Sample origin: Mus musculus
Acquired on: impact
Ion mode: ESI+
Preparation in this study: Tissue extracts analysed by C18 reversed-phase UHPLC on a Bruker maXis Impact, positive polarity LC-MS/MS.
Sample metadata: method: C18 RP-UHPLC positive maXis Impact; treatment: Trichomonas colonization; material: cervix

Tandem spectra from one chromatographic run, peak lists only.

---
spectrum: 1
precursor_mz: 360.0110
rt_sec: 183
Mz: [358.2122, 262.9168, 110.0699, 299.9010, 263.9168, 338.9100, 129.0996, 234.9550, 120.0798, 290.8982, 310.9180, 272.8934, 320.9010, 84.0822]
relInt: [999, 116, 89, 70, 69, 68, 65, 59, 55, 54, 54, 53, 46, 41]

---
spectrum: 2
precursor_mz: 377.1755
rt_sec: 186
Mz: [120.0813, 110.0719, 103.0543, 166.0621, 308.9087, 235.1190, 162.1017, 225.0986, 257.1400, 212.1189, 167.0950, 300.1341, 121.0845, 285.1363]
relInt: [999, 936, 199, 109, 98, 98, 95, 81, 81, 76, 75, 72, 67, 63]

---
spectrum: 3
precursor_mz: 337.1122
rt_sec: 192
Mz: [136.0654, 294.9275, 312.9375, 148.0656, 204.1289, 308.9142, 337.1144, 290.9051, 137.0675, 296.9224, 276.9137, 295.9242, 120.0827, 314.9377]
relInt: [999, 738, 569, 436, 378, 277, 249, 175, 147, 142, 134, 125, 116, 116]

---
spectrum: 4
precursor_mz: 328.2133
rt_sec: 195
Mz: [202.1155, 145.0554, 123.1207, 216.1301, 99.0486, 159.0704, 143.1000, 101.0263, 251.0537, 203.1178, 162.0824, 102.0940, 81.0724, 130.0700]
relInt: [999, 544, 320, 244, 218, 182, 153, 134, 129, 128, 98, 88, 86, 74]

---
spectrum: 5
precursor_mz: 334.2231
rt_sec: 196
Mz: [164.1129, 124.0796, 294.9293, 312.9387, 165.1151, 136.0676, 98.0624, 96.0833, 276.9177, 290.9072, 164.0880, 209.1345, 308.9177, 299.9142]
relInt: [999, 780, 313, 308, 134, 124, 97, 80, 65, 65, 60, 57, 57, 56]

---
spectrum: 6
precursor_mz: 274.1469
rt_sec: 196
Mz: [234.9590, 252.9708, 120.0851, 110.0748, 216.9488, 103.0576, 235.9592, 198.9372, 162.1075, 121.0893, 235.1266, 166.0671, 236.9591]
relInt: [999, 341, 279, 201, 125, 72, 70, 69, 48, 31, 28, 25, 24]

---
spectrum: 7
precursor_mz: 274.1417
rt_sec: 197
Mz: [234.9561, 252.9669, 120.0830, 216.9451, 110.0726, 198.9341, 235.9547, 103.0566, 162.1066, 207.1277, 236.9537, 253.9638, 121.0854, 111.0752]
relInt: [999, 355, 198, 162, 138, 100, 72, 44, 27, 26, 24, 22, 21, 20]

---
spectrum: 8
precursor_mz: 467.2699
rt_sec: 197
Mz: [467.2700, 382.2165, 383.2205, 120.0834, 428.8620, 190.1254, 368.8940, 446.8638, 297.1601, 86.0977, 302.1537, 370.8916, 136.0775, 465.2470]
relInt: [999, 423, 132, 25, 24, 23, 23, 22, 22, 22, 21, 20, 18, 18]

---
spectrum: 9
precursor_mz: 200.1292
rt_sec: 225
Mz: [174.9844, 176.9817, 194.9921, 156.9721, 158.9709, 138.9651, 140.9590, 192.9873, 175.9851, 106.9922, 125.0021, 97.0099, 177.9806, 116.9799]
relInt: [999, 630, 354, 270, 204, 140, 98, 70, 68, 56, 53, 44, 33, 29]

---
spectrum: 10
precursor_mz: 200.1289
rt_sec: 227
Mz: [174.9833, 176.9812, 194.9914, 156.9742, 158.9710, 140.9592, 138.9650, 120.9551, 106.9938, 125.0038, 192.9852, 175.9839, 78.9995, 177.9829]
relInt: [999, 731, 324, 274, 244, 92, 90, 49, 48, 48, 42, 38, 35, 35]

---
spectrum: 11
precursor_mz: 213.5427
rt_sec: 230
Mz: [212.0366, 108.0449, 84.9598, 142.9864, 92.0495, 198.0194, 170.0539, 156.0125, 180.0096, 172.0886, 131.0609, 202.0370, 172.9685, 133.9810]
relInt: [999, 688, 662, 417, 415, 399, 376, 348, 256, 220, 219, 193, 173, 171]

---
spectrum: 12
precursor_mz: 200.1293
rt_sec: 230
Mz: [174.9838, 176.9810, 156.9743, 194.9919, 158.9710, 138.9628, 140.9596, 192.9889, 125.0044, 106.9935, 120.9536, 175.9840, 177.9794, 150.9579]
relInt: [999, 680, 311, 245, 201, 112, 100, 91, 89, 64, 52, 47, 40, 37]

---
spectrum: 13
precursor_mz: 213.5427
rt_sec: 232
Mz: [212.0334, 84.9602, 108.0447, 142.9858, 133.9801, 102.9703, 92.0495, 170.0539, 198.0193, 93.0589, 156.0125, 200.9482, 158.9290, 180.0099]
relInt: [999, 964, 769, 613, 528, 417, 414, 357, 320, 272, 265, 244, 199, 196]

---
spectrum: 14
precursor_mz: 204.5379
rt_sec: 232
Mz: [108.0451, 92.0498, 174.9854, 170.0535, 184.9696, 198.0208, 194.0241, 172.0884, 138.9655, 180.0104, 140.0181, 156.0136, 132.0680, 156.9732]
relInt: [999, 467, 436, 400, 274, 251, 209, 205, 173, 154, 152, 150, 147, 142]

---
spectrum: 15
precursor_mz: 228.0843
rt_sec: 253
Mz: [174.9855, 135.0811, 184.9706, 181.0878, 156.9758, 200.9468, 98.9754, 116.9856, 136.0853, 134.9958, 158.9895, 185.9709, 140.9797, 191.9426]
relInt: [999, 992, 891, 370, 337, 266, 250, 216, 154, 106, 100, 84, 83, 81]

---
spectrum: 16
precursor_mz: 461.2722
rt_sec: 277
Mz: [461.2733, 389.2522, 390.2557, 389.2014, 133.0633, 428.8497, 320.8863, 359.8696, 98.0616, 422.2285]
relInt: [999, 871, 113, 93, 90, 86, 70, 65, 53, 53]

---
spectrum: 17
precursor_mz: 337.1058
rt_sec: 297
Mz: [226.1570, 294.9200, 166.1343, 312.9302, 142.0860, 227.1608, 290.8963, 308.9065, 154.1362, 337.1063, 153.1270, 314.9299, 116.0716, 228.1986]
relInt: [999, 252, 226, 170, 159, 140, 117, 114, 102, 94, 90, 81, 76, 61]

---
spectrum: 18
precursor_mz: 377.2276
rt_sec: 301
Mz: [377.2261, 375.2112, 308.9089, 329.1264, 303.1484, 285.1400, 331.2165, 311.1153, 260.0551, 290.8947, 242.0460, 329.8822, 327.8829]
relInt: [999, 244, 110, 108, 108, 97, 54, 53, 52, 48, 36, 34, 31]

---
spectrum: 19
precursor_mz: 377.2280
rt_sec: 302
Mz: [377.2238, 375.2139, 303.1473, 308.9082, 329.1271, 260.0558, 311.1203]
relInt: [999, 142, 82, 71, 50, 21, 21]

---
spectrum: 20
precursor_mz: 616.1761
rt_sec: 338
Mz: [616.1771, 557.1639, 558.1660, 614.1819, 559.1678, 555.1706, 498.1478, 556.1688, 540.0048, 543.1507, 557.0599]
relInt: [999, 274, 105, 72, 19, 18, 15, 10, 7, 6, 6]

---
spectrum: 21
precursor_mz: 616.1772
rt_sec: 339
Mz: [616.1775, 557.1636, 558.1665, 614.1812, 555.1675, 559.1696, 498.1521, 556.1727]
relInt: [999, 321, 129, 71, 23, 21, 12, 9]

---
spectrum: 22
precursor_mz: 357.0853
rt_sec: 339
Mz: [337.0735, 97.9674, 325.0759, 346.0792, 329.0666, 262.9204, 115.9795, 152.0012, 133.9885, 193.9494, 323.0731, 336.0673]
relInt: [999, 724, 470, 369, 319, 317, 304, 166, 159, 150, 148, 141]

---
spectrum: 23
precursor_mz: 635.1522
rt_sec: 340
Mz: [616.1785, 617.1809, 633.1790, 632.1662, 557.1625, 618.1806, 558.1660, 635.1525, 614.1794, 628.1442, 616.0406, 631.1235, 619.1774, 574.1605]
relInt: [999, 437, 127, 121, 99, 97, 57, 53, 51, 37, 34, 31, 26, 24]

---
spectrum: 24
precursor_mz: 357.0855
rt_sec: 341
Mz: [337.0733, 97.9678, 115.9788, 133.9897, 325.0757, 329.0604, 346.0800, 262.9142, 248.9436, 328.0681, 266.9496, 299.9022, 129.9922, 316.0803]
relInt: [999, 757, 415, 343, 324, 300, 277, 214, 155, 150, 137, 122, 120, 114]

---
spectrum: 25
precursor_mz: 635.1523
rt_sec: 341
Mz: [616.1769, 617.1801, 618.1871, 557.1626, 633.1817, 635.1552, 614.1828, 632.1670, 558.1696, 615.1796, 619.1772, 631.1273, 628.1376, 586.1345]
relInt: [999, 444, 111, 108, 81, 76, 64, 42, 38, 35, 29, 24, 21, 20]

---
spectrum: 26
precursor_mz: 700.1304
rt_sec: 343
Mz: [672.1355, 690.1439, 673.1370, 691.1487, 674.1373, 688.1522, 663.1298, 670.1419, 692.1498, 654.1287, 663.6378, 672.0222, 660.1568, 632.1777]
relInt: [999, 944, 469, 399, 125, 95, 81, 76, 70, 66, 43, 36, 36, 35]

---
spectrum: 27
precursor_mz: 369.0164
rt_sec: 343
Mz: [337.0739, 97.9678, 346.0783, 115.9777, 325.0777, 329.0603, 133.9898, 328.0710, 336.0722, 316.0710, 318.0690, 152.0001, 323.0669, 348.0815]
relInt: [999, 338, 338, 286, 177, 159, 153, 115, 107, 77, 63, 61, 61, 61]

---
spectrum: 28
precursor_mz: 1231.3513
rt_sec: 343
Mz: [615.1702, 1231.3494, 616.1739, 571.1799, 617.1787, 572.1830, 613.1732, 1229.3527, 614.1778, 597.1642, 498.1498, 618.1808, 155.0731]
relInt: [999, 513, 494, 167, 125, 70, 69, 66, 35, 34, 28, 25, 20]

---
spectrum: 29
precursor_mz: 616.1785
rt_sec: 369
Mz: [616.1771, 557.1647, 558.1652, 255.2307, 614.1788, 572.1541, 448.2029, 555.1718, 573.1528, 256.2379, 466.2177, 540.0001, 557.0764, 559.1581]
relInt: [999, 271, 105, 87, 76, 59, 23, 20, 19, 19, 17, 17, 15, 14]

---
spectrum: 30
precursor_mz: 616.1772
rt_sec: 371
Mz: [616.1783, 557.1663, 558.1679, 614.1807, 255.2318, 572.1539, 559.1672, 540.0032, 573.1575, 466.2176, 556.1672, 555.1755, 477.9926, 448.1987]
relInt: [999, 268, 139, 77, 58, 36, 28, 25, 23, 21, 20, 19, 19, 16]

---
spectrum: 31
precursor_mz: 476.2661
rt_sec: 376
Mz: [255.2327, 256.2371, 476.2654, 405.1631, 102.0925, 423.1735, 352.2845, 387.1515, 257.2401, 406.1701, 369.1425, 222.0403, 424.1755]
relInt: [999, 223, 218, 116, 113, 94, 52, 36, 32, 30, 28, 27, 24]

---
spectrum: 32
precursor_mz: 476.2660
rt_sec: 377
Mz: [255.2328, 476.2665, 256.2366, 102.0917, 405.1624, 352.2851, 423.1731, 257.2431]
relInt: [999, 211, 186, 94, 71, 64, 60, 22]

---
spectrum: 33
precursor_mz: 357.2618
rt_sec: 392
Mz: [357.2621, 255.2324, 262.9211, 308.9060, 256.2367, 95.0875, 304.8953]
relInt: [999, 106, 34, 24, 19, 16, 15]

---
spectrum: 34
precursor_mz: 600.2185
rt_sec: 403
Mz: [283.2657, 476.2341, 494.2425, 284.2667, 331.2154, 504.2963, 600.2234, 477.2378, 396.2787, 145.1028, 313.2010, 495.2501, 274.0233, 496.2550]
relInt: [999, 376, 253, 178, 173, 125, 105, 98, 70, 69, 61, 54, 47, 44]

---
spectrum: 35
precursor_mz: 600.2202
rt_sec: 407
Mz: [283.2637, 476.2354, 284.2670, 494.2457, 331.2162, 504.2973, 477.2400, 600.2164, 396.2781, 495.2471, 145.1035, 332.2201, 285.2715, 478.2365]
relInt: [999, 350, 182, 170, 156, 140, 116, 109, 97, 88, 70, 54, 54, 44]

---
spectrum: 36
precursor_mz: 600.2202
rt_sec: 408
Mz: [283.2637, 476.2377, 331.2160, 284.2678, 477.2413, 494.2503, 600.2199, 504.2966, 495.2433, 396.2816, 313.2068, 184.0771, 145.1022, 505.3016]
relInt: [999, 348, 286, 195, 178, 166, 137, 130, 98, 86, 85, 73, 65, 62]

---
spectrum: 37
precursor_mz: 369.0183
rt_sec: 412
Mz: [275.1545, 257.1427, 283.2657, 293.1633, 276.1569, 239.1333, 294.1673, 258.1467, 284.2633, 275.1071, 311.1735]
relInt: [999, 214, 166, 163, 112, 80, 80, 61, 58, 51, 43]

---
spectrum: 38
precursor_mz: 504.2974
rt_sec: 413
Mz: [283.2643, 504.2976, 284.2679, 102.0920, 380.3157, 285.2701]
relInt: [999, 253, 217, 100, 48, 24]

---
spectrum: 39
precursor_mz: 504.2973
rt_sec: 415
Mz: [283.2644, 504.2974, 284.2686, 102.0916, 380.3141, 206.0715, 142.0842]
relInt: [999, 263, 216, 91, 61, 23, 21]

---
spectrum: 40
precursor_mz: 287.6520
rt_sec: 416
Mz: [180.0807, 275.1539, 257.1458, 190.0948, 181.0895, 239.1303, 276.1573, 171.0153, 176.0582, 194.0695]
relInt: [999, 322, 144, 105, 102, 66, 54, 53, 52, 51]

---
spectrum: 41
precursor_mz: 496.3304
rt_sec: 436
Mz: [283.2645, 297.2811, 284.2692, 298.2833, 496.3292, 244.0841, 283.2218, 494.5672]
relInt: [999, 932, 207, 204, 150, 85, 74, 72]

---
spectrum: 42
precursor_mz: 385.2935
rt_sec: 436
Mz: [385.2917, 283.2655, 284.2676, 332.8924, 337.2101, 204.9331]
relInt: [999, 487, 110, 56, 54, 45]

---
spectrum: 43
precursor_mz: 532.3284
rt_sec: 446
Mz: [311.2961, 532.3283, 312.3007, 331.2160, 102.0891, 246.9782, 467.2001, 313.2090, 228.9731, 449.1925, 408.3440, 311.2287, 450.1891, 295.1982]
relInt: [999, 392, 324, 163, 93, 89, 88, 76, 71, 67, 64, 43, 39, 38]

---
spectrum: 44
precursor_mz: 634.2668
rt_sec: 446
Mz: [311.2957, 510.2864, 634.2686, 312.2995, 204.0307, 368.3517, 511.2885, 142.9399, 369.3530, 512.2986, 184.0731, 510.1936, 313.3047, 311.2327]
relInt: [999, 449, 430, 222, 202, 149, 137, 73, 50, 40, 34, 26, 22, 20]

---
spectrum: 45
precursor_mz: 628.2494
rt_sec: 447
Mz: [311.2956, 504.2690, 312.2996, 505.2735, 532.3280, 341.2368, 522.2803, 359.2489, 628.2530, 424.3093, 533.3331, 313.2970, 506.2649, 288.9272]
relInt: [999, 584, 282, 270, 209, 148, 142, 124, 109, 108, 68, 64, 57, 56]

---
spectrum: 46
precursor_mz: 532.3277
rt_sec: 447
Mz: [311.2954, 532.3309, 331.2152, 312.2994, 449.1852, 228.9694, 467.2000, 102.0913, 408.3460, 313.2075, 332.2206, 246.9829, 387.2408, 314.2064]
relInt: [999, 403, 305, 287, 126, 107, 107, 79, 79, 77, 70, 67, 59, 45]

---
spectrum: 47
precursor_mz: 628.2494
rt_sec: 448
Mz: [311.2963, 504.2672, 312.2965, 628.2545, 532.3250, 505.2709, 625.0358, 522.2778, 341.2357, 359.2427, 533.3320, 288.9216, 424.3075, 523.2797]
relInt: [999, 518, 229, 174, 165, 159, 121, 116, 82, 78, 65, 60, 56, 52]

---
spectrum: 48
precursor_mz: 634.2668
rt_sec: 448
Mz: [311.2944, 634.2675, 510.2841, 312.2982, 368.3534, 204.0314, 511.2868, 184.0777, 142.9406, 369.3589, 512.2895, 311.2366, 313.2985, 518.3035]
relInt: [999, 406, 334, 233, 178, 157, 136, 52, 46, 42, 36, 35, 34, 28]

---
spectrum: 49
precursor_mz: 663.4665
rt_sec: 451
Mz: [663.4656, 311.2954, 184.0748, 204.0311, 504.2597, 368.3543, 572.2677]
relInt: [999, 104, 49, 43, 33, 27, 20]

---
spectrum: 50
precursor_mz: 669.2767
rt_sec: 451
Mz: [311.2952, 504.2674, 628.2505, 312.2980, 505.2713, 522.2773, 646.2607, 359.2500, 424.3100, 629.2548, 523.2774, 341.2378, 506.2621, 647.2602]
relInt: [999, 519, 268, 226, 159, 157, 117, 83, 76, 73, 51, 48, 45, 43]

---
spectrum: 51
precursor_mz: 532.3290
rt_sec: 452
Mz: [311.2961, 532.3287, 312.2982, 408.3447, 102.0917, 313.3042, 331.2161, 142.0866]
relInt: [999, 359, 218, 103, 99, 34, 27, 23]

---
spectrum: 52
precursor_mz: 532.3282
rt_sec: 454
Mz: [311.2956, 532.3291, 312.2996, 102.0912, 408.3462, 206.0711, 313.3028, 222.0421]
relInt: [999, 396, 235, 97, 68, 47, 28, 27]

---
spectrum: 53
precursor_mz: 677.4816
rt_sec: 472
Mz: [677.4798, 184.0744, 425.3137, 502.3289]
relInt: [999, 501, 98, 33]

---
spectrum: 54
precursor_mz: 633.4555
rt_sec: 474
Mz: [633.4551, 567.2747, 311.2928, 510.2756, 631.3535, 585.2828]
relInt: [999, 85, 34, 20, 19, 17]

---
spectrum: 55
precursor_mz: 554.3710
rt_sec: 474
Mz: [554.3748, 425.3147, 426.3195, 425.8153, 416.3132, 417.3212, 184.0732, 441.1553, 313.1983, 265.2760, 427.3373, 416.8106]
relInt: [999, 223, 157, 137, 78, 75, 63, 63, 57, 52, 46, 45]

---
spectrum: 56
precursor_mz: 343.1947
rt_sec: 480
Mz: [343.1957, 337.2032, 338.2054, 321.2274, 263.0943, 146.9965, 171.0333, 189.0470]
relInt: [999, 158, 66, 59, 58, 52, 50, 47]

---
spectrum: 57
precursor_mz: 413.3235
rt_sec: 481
Mz: [413.3250, 311.2954, 312.3000, 337.2050, 327.2209, 331.2140, 86.0984, 345.2190, 163.0135]
relInt: [999, 717, 152, 78, 37, 35, 32, 28, 26]

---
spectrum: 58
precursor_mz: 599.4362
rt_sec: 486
Mz: [337.2056, 338.2104, 319.1971, 355.2177, 320.1967, 356.2234]
relInt: [999, 206, 162, 148, 32, 28]

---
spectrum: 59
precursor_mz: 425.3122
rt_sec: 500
Mz: [331.2184, 313.2068, 198.9677, 240.9204, 216.9816, 295.1941, 332.2184, 343.1954, 264.2747, 360.8542, 349.2267, 180.9579, 361.2086, 163.0130]
relInt: [999, 372, 185, 182, 177, 161, 149, 126, 93, 88, 87, 83, 77, 70]

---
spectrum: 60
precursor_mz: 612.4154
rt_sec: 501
Mz: [612.4160]
relInt: [999]

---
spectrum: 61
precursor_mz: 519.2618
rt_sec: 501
Mz: [519.2628, 371.2646, 362.2630, 380.2737, 362.7680, 371.7689, 264.2707, 372.2743, 331.2163, 216.9796, 380.7773, 198.9669, 184.0717, 516.3951]
relInt: [999, 106, 61, 41, 32, 31, 22, 17, 17, 14, 13, 13, 11, 11]

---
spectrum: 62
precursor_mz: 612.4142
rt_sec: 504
Mz: [612.4127, 331.2213]
relInt: [999, 36]

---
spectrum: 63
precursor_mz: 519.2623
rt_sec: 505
Mz: [519.2614, 371.2680, 362.2597, 371.7688, 380.2715, 516.3953, 264.2708, 362.7646, 331.2171, 380.7723, 216.9794, 184.0748, 402.8416, 490.3674]
relInt: [999, 158, 65, 54, 41, 41, 36, 31, 29, 29, 21, 18, 18, 17]

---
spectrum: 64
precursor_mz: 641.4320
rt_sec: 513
Mz: [641.4347, 283.2635, 311.2940, 255.2330, 639.3958, 284.2686, 339.2213, 312.2990, 531.3793, 256.2390, 638.6232, 322.8644]
relInt: [999, 488, 150, 132, 66, 46, 37, 35, 31, 28, 25, 23]

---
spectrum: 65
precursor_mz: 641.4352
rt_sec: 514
Mz: [641.4347, 283.2626, 255.2345, 284.2688, 311.2975, 639.3782, 639.4127, 312.2957]
relInt: [999, 247, 104, 96, 77, 42, 39, 29]

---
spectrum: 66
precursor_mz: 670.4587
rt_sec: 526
Mz: [670.4577, 283.2628, 311.2910, 668.6198]
relInt: [999, 106, 52, 48]

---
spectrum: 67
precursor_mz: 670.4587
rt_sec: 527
Mz: [670.4589, 283.2631, 311.2963, 312.2998, 668.6150, 284.2646, 520.7777, 667.5903, 297.2832, 422.8220]
relInt: [999, 58, 43, 27, 25, 25, 20, 20, 19, 18]

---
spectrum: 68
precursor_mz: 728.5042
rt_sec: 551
Mz: [728.5021, 184.0728, 146.9831, 668.4984, 725.5011, 362.2744, 339.2888, 86.0980, 666.4848, 544.5063, 545.4541, 726.1747, 669.4550, 585.5290]
relInt: [999, 300, 145, 78, 73, 62, 60, 52, 50, 48, 48, 46, 43, 40]

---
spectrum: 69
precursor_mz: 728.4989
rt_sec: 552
Mz: [728.4996, 184.0742, 146.9825, 339.2884, 666.4852, 542.4908, 585.5267, 362.2788, 668.5046, 361.2776, 523.4698, 337.2722, 725.4854, 544.5031]
relInt: [999, 219, 148, 90, 69, 62, 60, 52, 47, 46, 44, 43, 41, 38]

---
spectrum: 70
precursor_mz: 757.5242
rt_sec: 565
Mz: [184.0746, 757.5204, 146.9823, 754.5380, 695.4601, 571.4653, 755.5399, 573.4890, 697.4777, 185.0778, 550.4947, 696.4578, 549.4851, 86.0983]
relInt: [999, 914, 414, 215, 149, 114, 110, 93, 86, 72, 67, 60, 52, 50]

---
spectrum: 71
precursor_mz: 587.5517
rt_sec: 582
Mz: [587.5494, 390.8546]
relInt: [999, 33]

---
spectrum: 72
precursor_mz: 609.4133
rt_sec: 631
Mz: [609.4138, 265.9590, 129.9883, 158.9616, 226.9547, 197.9756]
relInt: [999, 109, 99, 98, 88, 46]

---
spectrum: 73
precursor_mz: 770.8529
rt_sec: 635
Mz: [226.9521, 362.9281, 158.9650, 430.9136, 90.9774, 294.9379, 227.9579, 228.9605]
relInt: [999, 211, 187, 142, 81, 68, 39, 27]

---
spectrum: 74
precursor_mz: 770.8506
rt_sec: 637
Mz: [226.9526, 362.9274, 158.9654, 430.9136, 227.9567, 90.9766, 294.9439, 265.9584, 159.9677, 363.9392]
relInt: [999, 206, 148, 134, 59, 46, 46, 26, 24, 24]

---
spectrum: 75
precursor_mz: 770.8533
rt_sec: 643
Mz: [226.9527, 362.9262, 158.9655, 430.9153, 294.9438, 227.9568, 265.9646, 90.9771]
relInt: [999, 219, 124, 120, 68, 64, 55, 34]

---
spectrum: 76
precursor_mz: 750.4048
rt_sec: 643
Mz: [709.3820, 711.3789, 710.3859, 712.3836, 226.9515, 713.3884, 747.4925, 748.5066, 710.2621, 693.3583]
relInt: [999, 466, 459, 258, 69, 40, 35, 33, 27, 20]

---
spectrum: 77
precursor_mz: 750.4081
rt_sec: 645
Mz: [709.3813, 711.3828, 710.3827, 712.3853, 226.9522, 713.3845, 694.3513]
relInt: [999, 561, 522, 173, 45, 25, 22]

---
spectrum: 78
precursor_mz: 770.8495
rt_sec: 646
Mz: [226.9530, 362.9260, 158.9649, 430.9129, 294.9440, 90.9775, 227.9544, 265.9640]
relInt: [999, 193, 134, 114, 68, 58, 52, 41]

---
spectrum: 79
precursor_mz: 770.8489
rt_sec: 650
Mz: [226.9520, 362.9261, 158.9648, 430.9125, 294.9387, 265.9636, 227.9534, 340.3249, 283.2648, 90.9780, 311.2975, 228.9566]
relInt: [999, 267, 189, 168, 116, 51, 47, 46, 40, 31, 31, 27]

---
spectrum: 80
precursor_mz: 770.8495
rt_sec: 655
Mz: [226.9524, 158.9649, 362.9298, 430.9153, 90.9763, 294.9387, 265.9709, 227.9505, 129.9879]
relInt: [999, 173, 161, 142, 73, 53, 35, 23, 21]

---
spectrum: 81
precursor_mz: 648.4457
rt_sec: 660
Mz: [648.4447, 226.9544, 158.9639, 243.9426, 129.9902, 242.9260, 90.9769, 330.8870, 107.9671, 398.8745, 197.9737, 216.9230]
relInt: [999, 284, 145, 122, 96, 90, 88, 61, 53, 48, 47, 45]

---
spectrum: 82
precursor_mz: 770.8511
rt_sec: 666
Mz: [226.9519, 362.9266, 158.9646, 430.9160, 294.9394, 90.9765, 265.9607, 227.9540, 228.9611, 431.9188]
relInt: [999, 221, 210, 111, 83, 45, 39, 31, 22, 21]

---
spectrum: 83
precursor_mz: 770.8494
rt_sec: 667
Mz: [226.9523, 158.9658, 362.9279, 430.9150, 294.9401, 265.9623, 227.9550, 90.9766, 129.9877, 228.9544, 498.9033]
relInt: [999, 257, 231, 171, 105, 77, 42, 36, 23, 21, 20]

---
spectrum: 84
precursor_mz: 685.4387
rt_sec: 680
Mz: [685.4376, 226.9529]
relInt: [999, 7]

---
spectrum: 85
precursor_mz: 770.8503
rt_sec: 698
Mz: [226.9522, 362.9262, 158.9652, 430.9156, 227.9555, 294.9406, 90.9775, 265.9616, 498.9046, 363.9252]
relInt: [999, 205, 179, 141, 60, 48, 48, 47, 38, 24]

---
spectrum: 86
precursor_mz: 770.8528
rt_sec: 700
Mz: [226.9525, 362.9255, 430.9170, 158.9652, 294.9391, 90.9759, 265.9620, 498.9060, 227.9549]
relInt: [999, 242, 149, 123, 72, 43, 34, 25, 23]

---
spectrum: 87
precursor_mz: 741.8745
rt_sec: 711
Mz: [265.9632, 226.9521, 129.9893, 158.9640, 401.9368, 90.9776, 197.9728, 430.9157, 266.9665, 294.9402, 333.9540, 362.9235, 228.9525]
relInt: [999, 846, 231, 230, 124, 107, 104, 91, 83, 83, 68, 55, 49]

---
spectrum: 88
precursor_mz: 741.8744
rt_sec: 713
Mz: [265.9630, 226.9527, 158.9651, 401.9372, 197.9757, 90.9770, 129.9881, 294.9414, 266.9602, 227.9537, 362.9274, 333.9537, 243.9449, 469.9226]
relInt: [999, 775, 294, 146, 141, 128, 128, 84, 72, 67, 58, 46, 44, 43]

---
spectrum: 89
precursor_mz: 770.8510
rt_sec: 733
Mz: [226.9522, 158.9648, 362.9276, 430.9146, 90.9773, 294.9400, 184.0751, 288.9201, 424.9001, 220.9345, 216.9229, 292.9200]
relInt: [999, 211, 181, 118, 67, 48, 47, 45, 28, 27, 24, 23]
